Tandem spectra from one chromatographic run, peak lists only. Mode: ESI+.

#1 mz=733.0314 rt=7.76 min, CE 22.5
185.0768:29 184.0732:999

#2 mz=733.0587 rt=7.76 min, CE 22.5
185.0767:40 184.0732:999

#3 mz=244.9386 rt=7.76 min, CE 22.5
163.1121:187 130.4196:179 107.0175:198 91.2378:924 91.2312:999 88.0260:153 78.3310:168 63.2478:168

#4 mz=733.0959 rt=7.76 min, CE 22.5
185.0766:33 184.0732:999

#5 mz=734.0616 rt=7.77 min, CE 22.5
185.0768:167 184.0733:999

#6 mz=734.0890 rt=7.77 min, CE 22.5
185.0767:162 184.0732:999

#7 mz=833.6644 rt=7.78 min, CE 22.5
732.5533:52 185.0768:79 184.0733:999

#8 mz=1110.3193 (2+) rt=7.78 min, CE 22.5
1465.0995:97 1281.6000:83 755.5402:569 754.5363:640 733.5611:276 732.5526:366 696.4680:110 695.4678:230 571.4739:85 184.0733:999

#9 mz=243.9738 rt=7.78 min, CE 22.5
226.1806:406 196.3712:112 123.8767:108 116.4258:99 100.5479:98 98.7468:90 91.2334:999 74.1439:94 66.5731:94

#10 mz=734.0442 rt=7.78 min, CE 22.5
185.0766:157 184.0731:999

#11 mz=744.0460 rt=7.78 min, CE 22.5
732.5496:39 696.4579:21 695.4587:42 571.4714:60 549.4858:21 196.0732:127 185.0768:22 184.0733:999 146.9817:100 86.0963:49

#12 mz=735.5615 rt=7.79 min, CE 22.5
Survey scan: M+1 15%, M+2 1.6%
735.5629:70 187.0811:31 186.0777:265 185.0768:352 184.0733:999

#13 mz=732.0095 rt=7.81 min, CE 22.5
184.0733:999

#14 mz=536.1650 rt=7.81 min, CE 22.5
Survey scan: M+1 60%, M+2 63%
503.1084:132 415.0363:312 359.0282:142 344.9759:66 299.0617:999 281.0504:146 239.0944:65 223.0636:53 167.0558:149 149.0448:126

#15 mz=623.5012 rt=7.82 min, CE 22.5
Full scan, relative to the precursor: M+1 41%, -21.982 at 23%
623.5042:999 105.0700:74 95.0854:95 93.0702:99 91.0540:90 85.1015:92 81.0698:82 71.0855:148 67.0544:129 57.0703:105

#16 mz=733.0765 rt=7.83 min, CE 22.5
185.0767:29 184.0733:999

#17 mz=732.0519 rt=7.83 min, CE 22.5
184.0734:999

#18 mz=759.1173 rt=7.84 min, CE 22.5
185.0768:39 184.0733:999

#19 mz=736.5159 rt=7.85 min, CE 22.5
551.5036:197 187.0812:107 186.0779:461 185.0770:453 184.0734:999 86.0963:25

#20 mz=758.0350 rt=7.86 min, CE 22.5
184.0733:999

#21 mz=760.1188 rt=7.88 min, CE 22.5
185.0768:158 184.0733:999

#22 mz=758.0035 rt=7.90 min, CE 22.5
184.0733:999

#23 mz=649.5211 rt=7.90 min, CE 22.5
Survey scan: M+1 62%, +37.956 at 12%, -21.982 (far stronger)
649.5207:999 632.2612:114 587.1982:112 119.0851:95 95.0856:302 93.0696:107 81.0697:161 79.0543:115 69.0701:84 67.0545:89

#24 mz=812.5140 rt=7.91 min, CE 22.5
812.5123:155 769.4778:156 671.5007:472 627.5349:999 341.3048:93 339.2892:345 186.0777:195 185.0767:235 184.0734:611 164.0083:252

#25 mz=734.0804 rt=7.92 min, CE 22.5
185.0768:157 184.0733:999

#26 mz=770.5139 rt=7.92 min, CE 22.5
711.4365:27 196.0734:36 184.0733:999 162.9558:35 86.0965:28

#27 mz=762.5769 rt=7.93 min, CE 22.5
578.5224:24 577.5192:999 265.2527:35 239.2367:31 186.0777:33 185.0769:31 184.0733:81 109.1012:25 95.0855:35 83.0855:24

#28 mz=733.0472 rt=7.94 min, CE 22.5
185.0769:24 184.0733:999

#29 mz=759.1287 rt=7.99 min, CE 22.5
185.0767:45 184.0733:999

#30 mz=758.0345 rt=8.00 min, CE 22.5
184.0733:999

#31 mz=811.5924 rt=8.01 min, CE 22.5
627.5345:999 341.3047:499 269.2250:36 203.1797:61 186.0777:68 185.0770:103 184.0733:333 95.0857:41 81.0699:39 71.0857:36

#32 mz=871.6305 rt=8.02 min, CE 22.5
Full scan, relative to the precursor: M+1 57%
859.1448:27 761.1963:31 758.5642:150 470.8707:26 469.0370:27 404.9936:22 388.3043:25 184.0733:999 83.9214:22 75.0878:23

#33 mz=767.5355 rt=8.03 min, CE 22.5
626.5221:807 625.5200:121 578.5225:999 577.5182:230 340.2928:107 339.2892:155 121.1010:41 95.0856:53 81.0700:49 67.0544:39

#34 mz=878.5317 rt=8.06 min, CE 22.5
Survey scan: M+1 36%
780.5501:999 721.4749:381 618.5421:74 597.4836:500 341.3027:47 339.1068:44 291.2088:48 184.0739:100 146.9823:214 66.9707:37

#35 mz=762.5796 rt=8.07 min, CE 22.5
719.4621:51 621.4849:123 577.5190:999 341.3055:36 324.2525:26 186.0776:116 185.0769:116 184.0733:292 164.0083:75 95.0856:30

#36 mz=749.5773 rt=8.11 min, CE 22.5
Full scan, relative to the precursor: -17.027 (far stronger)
749.5745:75 565.5198:90 186.0777:172 185.0770:223 184.0733:999

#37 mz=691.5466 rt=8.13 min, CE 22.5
576.5066:25 550.4913:999 549.4883:89 237.2212:22 185.0771:34 184.0734:213 95.0855:24 81.0700:21

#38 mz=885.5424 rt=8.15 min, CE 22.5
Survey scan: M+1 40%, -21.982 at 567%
885.5444:184 784.5844:42 766.8969:35 625.5155:52 603.5346:66 331.0013:36 283.0189:791 185.0770:39 184.0735:999 158.8459:38

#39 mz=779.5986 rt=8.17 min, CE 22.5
779.6024:76 638.6307:23 638.5221:999 637.5186:80 185.0760:87 184.0733:762 95.0856:40 81.0701:23 70.9475:47

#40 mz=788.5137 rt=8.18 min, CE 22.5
788.5136:77 745.4767:68 647.5008:221 625.5190:32 603.5345:999 186.0819:44 185.0807:52 184.0773:134 164.0119:108 67.0576:58

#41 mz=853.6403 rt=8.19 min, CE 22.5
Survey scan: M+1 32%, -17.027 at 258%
654.5548:25 626.5194:20 625.5192:999 339.2887:215 184.0731:25 88.1122:323

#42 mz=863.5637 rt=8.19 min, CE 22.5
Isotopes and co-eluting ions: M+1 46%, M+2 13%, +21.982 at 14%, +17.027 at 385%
603.5345:999 341.3053:459 245.2265:59 184.0733:303 161.1326:33 109.1016:28 95.0858:78 83.0858:28 81.0701:35 67.0597:41

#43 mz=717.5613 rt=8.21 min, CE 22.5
576.5068:999 575.5036:106 185.0770:39 184.0733:356 95.0855:24 81.0698:20 64.0565:51

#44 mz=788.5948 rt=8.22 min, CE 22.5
745.4767:52 647.5008:146 603.5344:999 186.0777:65 185.0769:67 184.0733:163 164.0082:92 95.0856:47 81.0699:40 67.0598:48

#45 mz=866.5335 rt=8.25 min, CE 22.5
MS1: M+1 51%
768.5513:999 768.4175:43 709.4770:479 585.4876:360 563.5060:61 531.5677:31 441.2437:37 274.3148:28 146.9815:260 86.0964:69

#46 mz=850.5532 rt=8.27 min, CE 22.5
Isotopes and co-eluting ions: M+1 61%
665.5495:999 659.3085:40 350.7597:31 298.1389:33 185.0777:38 184.0732:255 135.1725:32 95.0860:44 81.0702:36 73.9502:40

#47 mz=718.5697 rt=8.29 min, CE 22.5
718.5726:25 577.5100:999 576.5067:177 575.5035:88 340.2925:32 184.0733:286 95.0855:28 83.0855:21 81.0699:22

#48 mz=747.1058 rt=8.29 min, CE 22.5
185.0768:31 184.0732:999

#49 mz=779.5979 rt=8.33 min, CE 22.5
779.5994:136 638.5222:438 637.5184:33 185.0768:126 184.0733:999 70.9474:21

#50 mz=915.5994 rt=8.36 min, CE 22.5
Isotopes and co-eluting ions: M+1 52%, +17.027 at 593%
655.5653:999 543.4553:29 537.4030:33 535.8321:28 265.2531:45 184.0735:125 112.1035:25 100.0555:27 95.0855:34 83.0857:34

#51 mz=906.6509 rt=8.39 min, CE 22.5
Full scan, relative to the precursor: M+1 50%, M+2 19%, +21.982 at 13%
888.6392:67 629.5508:999 564.5348:370 548.5399:64 546.5245:417 534.5250:120 341.3048:189 264.2682:370 252.2691:73 236.2371:122

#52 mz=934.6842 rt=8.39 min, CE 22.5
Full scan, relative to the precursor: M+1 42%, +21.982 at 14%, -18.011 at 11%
657.5733:999 656.5682:278 655.5656:184 607.3978:60 592.5688:474 574.5560:555 562.5540:186 264.2683:561 252.2682:54 236.2375:109

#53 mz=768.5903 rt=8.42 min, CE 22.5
627.5271:999 626.5193:97 625.5167:59 585.4866:80 343.3114:84 342.3075:137 341.3045:101 339.2891:359 184.0733:908 146.9818:84

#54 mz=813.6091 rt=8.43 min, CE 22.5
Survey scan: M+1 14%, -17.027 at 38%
813.6085:64 629.5501:143 628.5358:37 186.0778:183 185.0770:275 184.0733:999

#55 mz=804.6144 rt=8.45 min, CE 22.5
804.6125:68 663.5350:201 184.0733:999

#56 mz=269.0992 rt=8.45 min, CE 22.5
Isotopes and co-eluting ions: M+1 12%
269.0992:999 201.9809:15 149.0228:19 116.1432:18

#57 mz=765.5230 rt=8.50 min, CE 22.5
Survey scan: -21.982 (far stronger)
765.5202:518 722.4769:362 625.5231:662 624.5048:999 623.4951:85 602.5249:173 580.5397:321 184.0737:137 164.0083:881 120.9660:309

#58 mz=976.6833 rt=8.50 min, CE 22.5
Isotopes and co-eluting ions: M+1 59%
88.1121:999

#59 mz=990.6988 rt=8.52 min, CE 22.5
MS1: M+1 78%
714.7432:26 649.8794:23 568.0416:23 534.4769:26 318.1675:23 251.8878:23 117.9199:22 102.1278:999

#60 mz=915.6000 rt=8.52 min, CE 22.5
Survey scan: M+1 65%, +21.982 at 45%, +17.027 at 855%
864.5497:45 784.5826:189 682.0594:37 655.5670:999 533.4999:39 367.3177:39 341.3062:42 316.0846:36 184.0733:870 103.9403:34

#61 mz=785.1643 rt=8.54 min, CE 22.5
185.0768:43 184.0733:999

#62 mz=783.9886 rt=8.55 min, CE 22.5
184.0733:999

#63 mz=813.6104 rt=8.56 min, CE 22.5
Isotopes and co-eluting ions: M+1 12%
813.6124:65 629.5474:30 186.0777:189 185.0769:324 184.0733:999 86.0964:20

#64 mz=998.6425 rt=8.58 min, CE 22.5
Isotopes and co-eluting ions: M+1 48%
900.6728:352 848.0275:40 738.6207:76 576.5703:999 558.5618:282 282.2786:45 264.2686:978 252.2677:54 236.2372:286 120.1405:40

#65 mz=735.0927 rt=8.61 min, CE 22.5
185.0766:41 184.0732:999

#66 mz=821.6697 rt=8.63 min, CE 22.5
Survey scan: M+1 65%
734.5648:142 184.0733:999

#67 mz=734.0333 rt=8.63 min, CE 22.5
184.0733:999

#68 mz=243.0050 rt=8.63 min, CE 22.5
217.9212:95 163.3036:108 161.4426:103 101.4235:105 91.2353:999 55.7785:90 51.9353:81

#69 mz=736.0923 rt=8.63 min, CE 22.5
185.0768:162 184.0733:999

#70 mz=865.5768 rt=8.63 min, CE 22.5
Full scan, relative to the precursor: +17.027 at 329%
734.5646:54 605.5501:999 267.2691:24 265.2519:56 184.0732:412 95.0856:31 83.0855:25 81.0700:21

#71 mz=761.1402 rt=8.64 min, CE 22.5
185.0767:39 184.0732:999

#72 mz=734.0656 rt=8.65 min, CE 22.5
184.0733:999

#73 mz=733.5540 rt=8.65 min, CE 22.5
186.0778:25 185.0768:76 184.0734:999

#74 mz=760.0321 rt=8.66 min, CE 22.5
184.0733:999

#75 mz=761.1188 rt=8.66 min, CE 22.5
185.0767:27 184.0732:999

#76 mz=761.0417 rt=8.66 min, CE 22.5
185.0766:26 184.0732:999

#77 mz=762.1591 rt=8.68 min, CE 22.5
185.0768:151 184.0733:999

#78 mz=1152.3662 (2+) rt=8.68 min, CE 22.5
1543.1584:125 1521.1523:75 783.5718:440 782.5693:613 761.5941:293 760.5802:338 724.4988:197 723.4888:236 599.5037:201 184.0736:999

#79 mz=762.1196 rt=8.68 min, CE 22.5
185.0767:159 184.0732:999

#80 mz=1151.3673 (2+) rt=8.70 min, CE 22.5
1542.1549:87 1521.1768:79 1520.1613:201 783.5760:150 782.5667:824 761.5955:68 760.5845:458 723.4940:264 599.5036:207 184.0733:999

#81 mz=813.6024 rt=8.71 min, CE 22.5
629.5499:999 628.5325:44 341.3053:546 186.0785:107 185.0768:169 184.0732:674 121.1009:30 107.0858:44 95.0857:42 69.9501:28

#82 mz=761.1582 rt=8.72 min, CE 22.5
185.0766:24 184.0733:999

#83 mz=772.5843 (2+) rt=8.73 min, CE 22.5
783.5711:94 782.5652:65 772.5850:212 761.5832:50 724.4959:43 723.4969:47 196.0735:318 185.0767:39 184.0734:999 146.9819:54

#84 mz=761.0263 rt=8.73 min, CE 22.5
185.0767:34 184.0732:999

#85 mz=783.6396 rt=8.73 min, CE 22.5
724.4969:372 723.4922:45 600.5043:496 599.5009:85 578.5232:159 577.5211:29 184.0733:999 147.9858:29 146.9818:521 86.0964:204

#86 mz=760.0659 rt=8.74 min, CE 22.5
184.0732:999

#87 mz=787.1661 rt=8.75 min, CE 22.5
185.0767:40 184.0732:999

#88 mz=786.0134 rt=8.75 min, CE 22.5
184.0732:999

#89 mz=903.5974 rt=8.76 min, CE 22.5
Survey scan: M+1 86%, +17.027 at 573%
786.5971:42 733.3605:36 643.5659:999 544.4578:32 540.7370:37 486.7559:37 363.0207:40 341.3027:43 184.0738:307 109.1009:39

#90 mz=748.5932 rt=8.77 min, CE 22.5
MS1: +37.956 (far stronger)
184.0733:999

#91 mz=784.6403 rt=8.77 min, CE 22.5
782.5603:22 601.5085:30 185.0763:23 184.0733:999 146.9817:67 86.0965:40

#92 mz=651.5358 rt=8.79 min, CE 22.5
651.5365:999 605.6064:133 598.9410:171 130.0387:129 95.0854:142 91.0542:128 67.9423:105 65.8866:101

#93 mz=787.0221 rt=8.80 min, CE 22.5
185.0767:25 184.0732:999

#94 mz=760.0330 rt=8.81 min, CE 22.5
184.0733:999

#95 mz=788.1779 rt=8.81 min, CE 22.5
185.0768:153 184.0733:999

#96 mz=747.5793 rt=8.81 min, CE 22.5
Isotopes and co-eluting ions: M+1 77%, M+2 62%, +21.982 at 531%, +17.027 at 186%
747.5722:89 578.5209:34 185.0769:112 184.0733:999

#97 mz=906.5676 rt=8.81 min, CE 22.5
808.5817:999 749.5096:451 709.5228:33 629.5541:271 625.5159:415 603.5303:47 341.3061:70 184.0736:65 146.9817:239 86.0968:133

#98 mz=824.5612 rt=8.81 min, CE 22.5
765.4807:85 184.0733:999 162.9555:87 86.0964:56

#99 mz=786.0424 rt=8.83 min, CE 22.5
184.0734:999

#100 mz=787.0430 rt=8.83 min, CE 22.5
185.0767:29 184.0733:999

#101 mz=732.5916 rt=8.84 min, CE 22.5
603.5333:33 591.5255:29 184.0734:999

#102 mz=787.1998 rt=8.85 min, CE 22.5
185.0768:34 184.0733:999

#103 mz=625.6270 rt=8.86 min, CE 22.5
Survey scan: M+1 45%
88.1121:999

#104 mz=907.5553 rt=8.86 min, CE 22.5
809.5870:999 750.5092:412 631.5654:512 630.5540:90 626.5201:220 550.3345:52 229.8822:50 146.9818:270 86.0964:67

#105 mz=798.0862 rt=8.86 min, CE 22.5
184.0734:999 86.0964:24

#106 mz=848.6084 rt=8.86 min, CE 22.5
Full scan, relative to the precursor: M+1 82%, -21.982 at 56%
834.6489:34 701.2985:28 663.6414:31 496.6671:24 421.9995:26 302.1312:25 226.8691:25 184.0732:999 166.9373:22 132.0323:20

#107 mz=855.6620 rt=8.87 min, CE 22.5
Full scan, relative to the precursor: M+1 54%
770.0274:29 707.2738:28 670.5820:27 627.5345:999 339.2885:258 277.1914:26 222.0155:27 203.7926:25 184.0733:40 88.1121:363

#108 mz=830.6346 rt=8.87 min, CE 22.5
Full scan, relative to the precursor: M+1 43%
786.5958:271 602.5161:38 601.6510:34 533.5440:38 184.0732:999 88.1123:28

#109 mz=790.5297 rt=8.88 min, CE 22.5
747.4918:62 649.5165:173 605.5502:999 265.2523:37 187.0814:37 186.0777:205 185.0768:245 184.0733:604 164.0083:115 95.0855:34

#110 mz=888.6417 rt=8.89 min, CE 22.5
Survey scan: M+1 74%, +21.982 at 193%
184.0733:999

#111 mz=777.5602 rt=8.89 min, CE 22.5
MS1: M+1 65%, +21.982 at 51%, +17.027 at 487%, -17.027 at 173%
605.5503:999 339.2849:29 186.0781:123 185.0769:252 184.0733:911 149.1332:28 109.1013:38 97.1014:31 95.0852:41 81.0698:26

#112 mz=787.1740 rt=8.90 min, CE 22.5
185.0768:37 184.0733:999

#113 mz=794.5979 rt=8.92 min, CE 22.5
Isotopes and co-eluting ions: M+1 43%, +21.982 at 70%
653.5496:463 605.5503:999 339.2894:33 184.0734:386 109.1014:26 95.0856:42 81.0701:26

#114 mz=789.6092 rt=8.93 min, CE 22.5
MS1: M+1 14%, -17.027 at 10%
789.6104:71 605.5497:49 187.0814:26 186.0778:207 185.0769:321 184.0734:999

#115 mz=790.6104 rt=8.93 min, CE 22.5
747.4951:36 649.5167:110 606.5518:32 605.5502:999 265.2528:36 186.0778:54 185.0768:67 184.0733:138 164.0083:72 95.0856:32

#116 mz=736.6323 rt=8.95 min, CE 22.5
186.0779:256 185.0768:381 184.0733:999

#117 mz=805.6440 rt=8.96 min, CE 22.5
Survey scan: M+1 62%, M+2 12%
710.1991:28 694.4765:26 577.5187:999 564.2386:31 533.9497:27 532.3028:29 441.0824:25 265.2517:28 184.0737:194 88.1121:301

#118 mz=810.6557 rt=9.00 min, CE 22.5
185.0770:35 184.0733:999 86.0963:20

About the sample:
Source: Homo sapiens
Acquired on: Thermo Q Exactive Orbitrap
Sample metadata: time: 24 h; method: Reversed phase; Acquity CSH C18 (100 x 2.1mm, 1.7um); strain: HepG2; treatment: untreated control; material: HepG2 cells; variable: Control
Study: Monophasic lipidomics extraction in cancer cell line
